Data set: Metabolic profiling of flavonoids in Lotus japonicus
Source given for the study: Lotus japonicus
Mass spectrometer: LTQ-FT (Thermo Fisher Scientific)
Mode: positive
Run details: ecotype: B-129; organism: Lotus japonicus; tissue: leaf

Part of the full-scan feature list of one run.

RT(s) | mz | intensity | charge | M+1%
1851 | 551.855 | 1.9e4 | - | -
1851 | 788.246 | 1.5e4 | - | -
1851 | 1192.877 | 1.5e4 | 2 | 147
1851 | 341.182 | 7.1e3 | - | -
1851 | 397.878 | 6.3e3 | - | -
1851 | 682.059 | 6.2e3 | - | -
1851 | 870.266 | 5.6e3 | - | -
1851 | 341.111 | 4.9e3 | - | -
1851 | 1146.711 | 4.4e3 | - | -
1856 | 955.104 | 3.1e4 | - | -
1856 | 370.171 | 2.8e4 | - | -
1856 | 540.947 | 1.8e4 | - | -
1856 | 422.239 | 1.1e4 | - | -
1856 | 1193.629 | 1.1e4 | - | -
1856 | 250.209 | 9.4e3 | - | -
1856 | 397.961 | 8.6e3 | - | -
1856 | 341.038 | 6.6e3 | - | -
1856 | 397.964 | 6.5e3 | - | -
1856 | 1097.336 | 6.1e3 | - | -
1856 | 224.735 | 5.3e3 | - | -
1856 | 398.045 | 4.6e3 | - | -
1856 | 811.898 | 3.9e3 | - | -
1856 | 810.878 | 3.7e3 | - | -
1859 | 955.305 | 2.6e4 | - | -
1859 | 851.848 | 1.7e4 | - | -
1859 | 374.593 | 1.3e4 | 2 | 50
1859 | 1344.352 | 1.1e4 | - | -
1859 | 297.583 | 1.1e4 | - | -
1859 | 857.235 | 8.4e3 | - | -
1859 | 795.566 | 8.0e3 | 2 | 92
1861 | 364.103 | 2.8e4 | - | -
1861 | 424.108 | 2.7e4 | - | -
1861 | 710.543 | 2.4e4 | - | -
1861 | 1453.410 | 2.4e4 | - | -
1861 | 597.193 | 2.3e4 | - | -
1861 | 1109.785 | 1.9e4 | - | -
1861 | 433.107 | 1.7e4 | - | -
1861 | 954.302 | 1.6e4 | - | -
1861 | 1173.516 | 1.5e4 | 1 | 84
1861 | 445.266 | 1.4e4 | - | -
